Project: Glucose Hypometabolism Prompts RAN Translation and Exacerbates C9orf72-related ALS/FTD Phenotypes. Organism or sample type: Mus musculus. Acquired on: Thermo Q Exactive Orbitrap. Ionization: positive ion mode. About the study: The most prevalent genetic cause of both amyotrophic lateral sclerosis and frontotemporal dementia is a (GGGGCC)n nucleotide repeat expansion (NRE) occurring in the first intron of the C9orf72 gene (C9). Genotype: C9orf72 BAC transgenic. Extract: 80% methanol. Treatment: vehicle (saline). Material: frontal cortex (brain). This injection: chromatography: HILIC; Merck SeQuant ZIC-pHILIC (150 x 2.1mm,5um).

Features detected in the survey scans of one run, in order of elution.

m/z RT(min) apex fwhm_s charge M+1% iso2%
198.112 9.35 6.1e4 45 - - -
172.169 9.35 5.6e4 53 - - -
155.117 9.35 4.9e4 40 - - -
162.076 9.35 4.5e4 35 - - -
327.007 9.35 3.5e4 22 - - -
317.173 9.35 3.1e4 14 - - -
186.112 9.35 2.9e4 6 - - -
165.102 9.35 2.0e4 30 - - -
112.087 9.37 3.9e5 5 - - -
203.138 9.37 2.9e5 7 - - -
154.086 9.37 1.1e5 19 - - -
262.127 9.37 1.1e5 8 - - -
250.050 9.37 5.1e4 23 - - -
440.059 9.37 4.6e4 5 - - -
172.036 9.37 4.1e4 6 - - -
383.068 9.37 3.8e4 6 - - -
247.128 9.37 3.0e4 14 - - -
384.064 9.39 1.6e5 6 - - -
491.178 9.39 1.3e5 5 - - -
155.010 9.39 1.2e5 9 - - -
159.157 9.39 9.6e4 36 - - -
114.127 9.39 9.5e4 50 - - -
172.152 9.39 9.3e4 38 - - -
391.283 9.39 9.2e4 46 - - -
131.081 9.39 7.1e4 45 - - -
89.059 9.39 5.8e4 46 - - -
210.053 9.41 1.5e5 6 - - -
362.093 9.41 1.3e5 6 - - -
356.077 9.41 1.2e5 11 - - -
469.196 9.41 1.1e5 6 - - -
221.018 9.41 8.6e4 6 - - -
277.082 9.41 6.8e4 6 - - -
124.998 9.41 6.8e4 9 - - -
433.141 9.41 4.0e4 5 - - -
241.129 9.43 3.2e5 12 - - -
235.024 9.43 1.4e5 7 - - -
102.055 9.43 1.4e5 50 - - -
553.166 9.43 1.1e5 5 - - -
786.161 9.43 1.0e5 10 - - -
262.035 9.43 8.7e4 6 - - -
